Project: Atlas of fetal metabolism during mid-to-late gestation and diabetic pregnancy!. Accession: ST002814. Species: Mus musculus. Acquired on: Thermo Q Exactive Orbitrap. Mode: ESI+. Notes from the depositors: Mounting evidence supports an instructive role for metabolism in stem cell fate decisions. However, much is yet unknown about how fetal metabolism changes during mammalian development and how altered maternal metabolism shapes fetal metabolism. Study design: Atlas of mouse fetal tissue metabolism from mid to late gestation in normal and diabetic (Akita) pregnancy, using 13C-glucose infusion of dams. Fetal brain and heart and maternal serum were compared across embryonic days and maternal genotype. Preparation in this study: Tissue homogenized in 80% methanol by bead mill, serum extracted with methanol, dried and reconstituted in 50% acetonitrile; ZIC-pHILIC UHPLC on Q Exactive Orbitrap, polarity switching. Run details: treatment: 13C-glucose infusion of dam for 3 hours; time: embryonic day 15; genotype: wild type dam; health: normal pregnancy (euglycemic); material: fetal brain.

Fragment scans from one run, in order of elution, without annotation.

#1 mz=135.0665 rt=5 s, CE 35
mz <- c(59.540, 111.116, 120.079, 123.156)
intensity <- c(86, 100, 81, 83)

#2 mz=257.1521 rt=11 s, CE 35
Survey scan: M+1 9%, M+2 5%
mz <- c(212.095)
intensity <- c(100)

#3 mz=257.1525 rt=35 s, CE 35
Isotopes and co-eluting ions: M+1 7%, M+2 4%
mz <- c(194.118, 194.137, 212.095, 240.143)
intensity <- c(5, 5, 100, 6)

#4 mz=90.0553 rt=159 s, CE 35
mz <- c(56.169, 72.081)
intensity <- c(10, 100)

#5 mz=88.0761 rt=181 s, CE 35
mz <- c(59.972, 66.154, 72.081, 79.514, 83.066)
intensity <- c(9, 9, 100, 10, 12)

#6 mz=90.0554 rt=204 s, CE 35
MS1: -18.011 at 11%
mz <- c(51.473, 57.571, 58.103, 59.825, 68.754, 72.081, 82.214, 90.055)
intensity <- c(13, 12, 14, 13, 13, 100, 15, 14)

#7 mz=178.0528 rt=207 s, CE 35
mz <- c(53.308, 61.148, 67.500, 91.491, 93.494, 124.889)
intensity <- c(72, 80, 100, 91, 85, 97)

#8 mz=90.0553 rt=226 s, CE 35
mz <- c(72.081, 90.056)
intensity <- c(100, 18)

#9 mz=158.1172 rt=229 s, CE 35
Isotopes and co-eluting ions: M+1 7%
mz <- c(112.076, 158.117)
intensity <- c(1, 100)

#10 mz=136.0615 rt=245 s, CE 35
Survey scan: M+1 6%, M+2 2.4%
mz <- c(119.035, 136.062)
intensity <- c(1, 100)

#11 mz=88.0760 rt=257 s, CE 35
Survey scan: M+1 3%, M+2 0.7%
mz <- c(52.642, 72.081)
intensity <- c(9, 100)

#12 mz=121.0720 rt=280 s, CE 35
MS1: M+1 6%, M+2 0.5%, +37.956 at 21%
mz <- c(61.040)
intensity <- c(100)

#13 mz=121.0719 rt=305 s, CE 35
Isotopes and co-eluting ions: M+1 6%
mz <- c(69.656, 70.729, 71.338, 80.754, 100.025, 118.035)
intensity <- c(12, 15, 12, 13, 100, 94)

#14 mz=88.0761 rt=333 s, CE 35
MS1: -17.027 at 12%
mz <- c(53.592, 63.835, 64.397, 72.082, 76.350)
intensity <- c(8, 10, 10, 100, 9)

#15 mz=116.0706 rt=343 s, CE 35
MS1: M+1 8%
mz <- c(70.066, 116.071)
intensity <- c(100, 48)

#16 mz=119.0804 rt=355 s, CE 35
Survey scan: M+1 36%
mz <- c(71.069, 72.072, 73.076, 119.081)
intensity <- c(5, 80, 100, 84)

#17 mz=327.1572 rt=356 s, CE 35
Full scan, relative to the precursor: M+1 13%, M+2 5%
mz <- c(212.095)
intensity <- c(100)

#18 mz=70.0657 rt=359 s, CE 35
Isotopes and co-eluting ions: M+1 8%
mz <- c(68.050, 70.066)
intensity <- c(1, 100)

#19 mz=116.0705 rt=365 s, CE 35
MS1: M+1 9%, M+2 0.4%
mz <- c(70.066, 116.071)
intensity <- c(100, 47)

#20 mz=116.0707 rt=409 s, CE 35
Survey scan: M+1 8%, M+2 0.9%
mz <- c(70.066, 116.071)
intensity <- c(100, 45)

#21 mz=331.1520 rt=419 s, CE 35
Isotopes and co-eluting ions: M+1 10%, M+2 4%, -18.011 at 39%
mz <- c(212.095)
intensity <- c(100)

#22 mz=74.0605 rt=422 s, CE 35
mz <- c(56.050, 57.034, 66.180, 74.061)
intensity <- c(53, 20, 2, 100)

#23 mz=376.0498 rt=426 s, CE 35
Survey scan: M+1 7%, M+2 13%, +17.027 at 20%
mz <- c(126.022)
intensity <- c(100)

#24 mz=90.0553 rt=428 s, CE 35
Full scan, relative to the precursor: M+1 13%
mz <- c(58.666, 58.680, 68.738, 70.700, 72.081, 90.055)
intensity <- c(4, 4, 4, 4, 9, 100)

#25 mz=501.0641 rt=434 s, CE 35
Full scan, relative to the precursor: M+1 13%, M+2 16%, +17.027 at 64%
mz <- c(126.022, 251.036)
intensity <- c(100, 6)

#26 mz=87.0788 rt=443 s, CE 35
mz <- c(70.030, 71.066)
intensity <- c(100, 74)

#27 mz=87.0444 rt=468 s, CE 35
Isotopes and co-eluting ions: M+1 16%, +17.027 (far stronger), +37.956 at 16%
mz <- c(69.034, 69.053, 70.037, 87.044)
intensity <- c(1, 2, 29, 100)

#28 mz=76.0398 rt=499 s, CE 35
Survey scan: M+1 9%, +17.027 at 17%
mz <- c(74.791, 76.040)
intensity <- c(34, 100)

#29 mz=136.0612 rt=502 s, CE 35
mz <- c(74.024, 75.028, 76.031, 89.043, 90.046, 118.041, 124.874, 136.061)
intensity <- c(46, 22, 56, 57, 59, 18, 4, 100)

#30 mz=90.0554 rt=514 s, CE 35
mz <- c(59.071, 72.081, 90.056)
intensity <- c(15, 100, 31)

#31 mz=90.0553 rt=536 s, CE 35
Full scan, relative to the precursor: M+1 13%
mz <- c(57.997, 72.081, 90.055)
intensity <- c(9, 100, 13)

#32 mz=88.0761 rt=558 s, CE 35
mz <- c(70.451, 72.081)
intensity <- c(10, 100)

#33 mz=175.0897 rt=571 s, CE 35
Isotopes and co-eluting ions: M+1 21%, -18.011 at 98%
mz <- c(82.060, 85.085, 88.040, 101.013, 104.896, 113.072, 130.032, 134.045, 158.027, 159.077)
intensity <- c(43, 38, 66, 35, 39, 44, 58, 100, 99, 85)

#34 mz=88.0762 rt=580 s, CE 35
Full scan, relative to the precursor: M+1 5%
mz <- c(72.081)
intensity <- c(100)

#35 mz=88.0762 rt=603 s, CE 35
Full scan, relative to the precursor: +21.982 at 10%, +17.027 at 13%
mz <- c(57.361, 69.661, 72.081)
intensity <- c(19, 17, 100)

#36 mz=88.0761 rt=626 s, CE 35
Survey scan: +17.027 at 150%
mz <- c(55.997, 59.000, 61.052, 72.081)
intensity <- c(13, 12, 14, 100)

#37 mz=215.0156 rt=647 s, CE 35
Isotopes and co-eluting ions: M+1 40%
mz <- c(81.980, 91.095, 94.874, 215.016)
intensity <- c(9, 11, 10, 100)

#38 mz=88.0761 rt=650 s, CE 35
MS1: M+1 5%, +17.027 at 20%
mz <- c(66.479, 67.881, 72.081)
intensity <- c(23, 22, 100)

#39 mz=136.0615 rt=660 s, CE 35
mz <- c(118.097, 119.081, 136.062)
intensity <- c(5, 8, 100)

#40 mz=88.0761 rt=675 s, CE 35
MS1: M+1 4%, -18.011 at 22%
mz <- c(58.048, 72.081, 73.085, 81.970)
intensity <- c(14, 100, 22, 14)

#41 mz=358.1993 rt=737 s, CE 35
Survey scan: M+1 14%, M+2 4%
mz <- c(212.095)
intensity <- c(100)

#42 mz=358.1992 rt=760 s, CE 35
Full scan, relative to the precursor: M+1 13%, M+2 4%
mz <- c(212.095)
intensity <- c(100)

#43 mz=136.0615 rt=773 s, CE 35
mz <- c(57.776, 58.227, 90.734, 91.284, 91.289, 107.451, 120.673, 136.062)
intensity <- c(6, 5, 6, 10, 7, 6, 6, 100)

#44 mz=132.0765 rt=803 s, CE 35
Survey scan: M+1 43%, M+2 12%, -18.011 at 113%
mz <- c(86.060, 86.097, 90.055, 132.077)
intensity <- c(32, 46, 100, 92)

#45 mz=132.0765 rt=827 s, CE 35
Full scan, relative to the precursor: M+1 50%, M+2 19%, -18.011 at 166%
mz <- c(64.901, 86.061, 86.097, 90.055, 132.077)
intensity <- c(18, 33, 80, 100, 71)

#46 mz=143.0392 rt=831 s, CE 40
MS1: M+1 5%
mz <- c(97.008, 98.060, 102.013, 120.024, 143.040)
intensity <- c(26, 7, 4, 100, 5)

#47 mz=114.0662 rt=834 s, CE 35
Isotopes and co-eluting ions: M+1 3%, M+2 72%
mz <- c(79.055, 114.066)
intensity <- c(11, 100)

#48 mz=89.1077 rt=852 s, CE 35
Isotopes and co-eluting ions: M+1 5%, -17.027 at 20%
mz <- c(72.081)
intensity <- c(100)

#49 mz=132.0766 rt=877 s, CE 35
mz <- c(86.097, 90.056, 100.851, 102.007, 132.076)
intensity <- c(38, 59, 19, 19, 100)

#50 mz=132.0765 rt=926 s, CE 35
mz <- c(86.061, 86.097, 90.056, 104.060, 132.077)
intensity <- c(64, 96, 96, 31, 100)

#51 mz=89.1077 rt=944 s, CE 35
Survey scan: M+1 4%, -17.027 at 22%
mz <- c(72.081)
intensity <- c(100)

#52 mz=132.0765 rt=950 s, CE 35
mz <- c(86.061, 86.097, 90.056, 114.055, 132.077)
intensity <- c(45, 98, 84, 34, 100)

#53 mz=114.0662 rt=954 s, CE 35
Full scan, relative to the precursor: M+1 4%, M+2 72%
mz <- c(91.285, 114.066)
intensity <- c(9, 100)

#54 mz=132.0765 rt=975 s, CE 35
mz <- c(84.883, 86.052, 86.097, 90.055, 114.055, 132.076)
intensity <- c(33, 33, 100, 87, 36, 47)

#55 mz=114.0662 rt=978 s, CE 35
mz <- c(69.071, 78.902, 82.031, 114.066)
intensity <- c(9, 9, 10, 100)

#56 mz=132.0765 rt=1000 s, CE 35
mz <- c(86.097, 90.055, 132.077)
intensity <- c(66, 63, 100)

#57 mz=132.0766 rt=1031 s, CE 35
mz <- c(86.061, 86.097, 90.055, 132.077)
intensity <- c(48, 100, 62, 71)

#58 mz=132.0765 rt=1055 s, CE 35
mz <- c(66.049, 83.945, 86.097, 88.003, 90.055, 132.076)
intensity <- c(35, 33, 100, 36, 41, 60)

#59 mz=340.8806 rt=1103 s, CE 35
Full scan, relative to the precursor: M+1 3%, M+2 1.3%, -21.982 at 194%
mz <- c(128.953)
intensity <- c(100)

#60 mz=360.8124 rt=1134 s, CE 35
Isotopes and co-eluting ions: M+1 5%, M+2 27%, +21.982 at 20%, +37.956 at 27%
mz <- c(160.901, 176.875)
intensity <- c(17, 100)

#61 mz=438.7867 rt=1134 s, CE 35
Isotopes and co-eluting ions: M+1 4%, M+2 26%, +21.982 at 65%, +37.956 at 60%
mz <- c(176.875)
intensity <- c(100)

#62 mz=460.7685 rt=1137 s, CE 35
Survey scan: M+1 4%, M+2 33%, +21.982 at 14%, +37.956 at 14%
mz <- c(160.902, 176.875, 298.812)
intensity <- c(6, 100, 10)

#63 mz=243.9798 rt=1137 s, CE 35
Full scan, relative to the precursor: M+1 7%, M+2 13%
mz <- c(77.802, 91.286, 98.076, 117.731, 139.288, 203.747)
intensity <- c(79, 100, 71, 74, 74, 77)

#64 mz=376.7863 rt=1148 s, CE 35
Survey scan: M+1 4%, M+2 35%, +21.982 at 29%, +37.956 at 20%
mz <- c(176.875)
intensity <- c(100)

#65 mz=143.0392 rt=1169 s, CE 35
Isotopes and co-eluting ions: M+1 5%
mz <- c(97.008, 120.024)
intensity <- c(14, 100)

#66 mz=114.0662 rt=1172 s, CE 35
mz <- c(86.072, 97.066, 114.066)
intensity <- c(10, 8, 100)

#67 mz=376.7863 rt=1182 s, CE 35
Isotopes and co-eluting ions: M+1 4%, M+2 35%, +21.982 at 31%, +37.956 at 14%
mz <- c(176.875)
intensity <- c(100)

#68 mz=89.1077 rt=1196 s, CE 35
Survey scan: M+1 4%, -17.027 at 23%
mz <- c(72.081)
intensity <- c(100)

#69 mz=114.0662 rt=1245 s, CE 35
mz <- c(86.071, 97.989, 114.066)
intensity <- c(8, 8, 100)

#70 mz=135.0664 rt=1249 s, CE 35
mz <- c(52.474, 53.674, 60.950, 66.367, 78.151, 85.702, 91.055)
intensity <- c(79, 65, 71, 75, 75, 75, 100)

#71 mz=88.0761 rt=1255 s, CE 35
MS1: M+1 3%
mz <- c(56.921, 62.361, 67.821, 72.081, 73.085, 76.341)
intensity <- c(13, 15, 17, 100, 20, 15)

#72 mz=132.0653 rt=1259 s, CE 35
mz <- c(70.750, 86.061, 86.097, 91.285, 96.447, 103.717, 129.549, 132.066)
intensity <- c(30, 54, 100, 32, 32, 32, 34, 40)

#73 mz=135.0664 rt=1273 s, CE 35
mz <- c(52.198, 58.235, 65.363, 91.287, 119.709)
intensity <- c(83, 81, 100, 87, 93)

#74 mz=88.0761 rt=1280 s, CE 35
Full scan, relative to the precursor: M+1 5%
mz <- c(54.060, 69.060, 69.391, 70.325, 72.081)
intensity <- c(12, 13, 14, 12, 100)

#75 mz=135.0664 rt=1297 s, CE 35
mz <- c(51.444, 51.590, 54.087, 61.125, 119.270)
intensity <- c(74, 79, 71, 77, 100)

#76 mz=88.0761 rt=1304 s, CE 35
mz <- c(51.423, 55.075, 55.863, 72.081)
intensity <- c(12, 13, 16, 100)

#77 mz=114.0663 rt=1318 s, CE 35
mz <- c(83.871, 90.917, 114.066)
intensity <- c(9, 8, 100)

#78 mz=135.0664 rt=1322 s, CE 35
mz <- c(56.559, 57.197, 74.015, 91.055, 98.312)
intensity <- c(61, 69, 79, 100, 87)

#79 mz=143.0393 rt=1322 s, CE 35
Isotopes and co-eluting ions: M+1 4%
mz <- c(97.008, 120.024, 143.039)
intensity <- c(16, 100, 5)

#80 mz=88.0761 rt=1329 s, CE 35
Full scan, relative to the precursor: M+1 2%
mz <- c(60.213, 61.204, 63.539, 72.081, 73.779, 79.608, 84.938)
intensity <- c(14, 15, 16, 100, 17, 19, 17)

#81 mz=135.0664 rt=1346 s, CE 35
mz <- c(66.096, 72.976, 78.334, 89.395, 91.287, 95.101, 103.607)
intensity <- c(68, 66, 87, 65, 100, 62, 67)

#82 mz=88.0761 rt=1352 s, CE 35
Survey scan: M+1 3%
mz <- c(71.261, 72.081, 80.273)
intensity <- c(15, 100, 15)

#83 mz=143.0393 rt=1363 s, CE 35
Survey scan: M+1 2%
mz <- c(97.008, 98.061, 102.013, 120.024)
intensity <- c(23, 6, 5, 100)

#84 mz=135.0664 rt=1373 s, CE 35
mz <- c(91.055, 92.421, 96.450, 109.328)
intensity <- c(100, 67, 70, 72)

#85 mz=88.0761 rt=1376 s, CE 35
mz <- c(54.192, 72.081, 76.783, 80.376)
intensity <- c(12, 100, 15, 16)

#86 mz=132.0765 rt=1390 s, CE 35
mz <- c(86.061, 86.097, 90.056, 109.048, 132.078)
intensity <- c(46, 58, 86, 29, 100)

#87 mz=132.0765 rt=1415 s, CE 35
mz <- c(86.097, 90.056, 110.107, 128.088, 132.077)
intensity <- c(73, 55, 31, 33, 100)

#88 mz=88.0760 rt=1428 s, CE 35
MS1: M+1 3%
mz <- c(52.591, 56.944, 66.522, 67.358, 72.081, 72.699, 80.582)
intensity <- c(14, 14, 15, 18, 100, 16, 16)

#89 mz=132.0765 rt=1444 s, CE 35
mz <- c(61.050, 86.097, 90.056, 132.077)
intensity <- c(29, 43, 100, 100)

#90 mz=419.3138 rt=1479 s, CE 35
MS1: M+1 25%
mz <- c(57.071, 71.086, 85.102, 149.023)
intensity <- c(16, 45, 28, 100)

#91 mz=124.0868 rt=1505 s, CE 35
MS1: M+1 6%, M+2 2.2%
mz <- c(83.061, 124.087)
intensity <- c(4, 100)
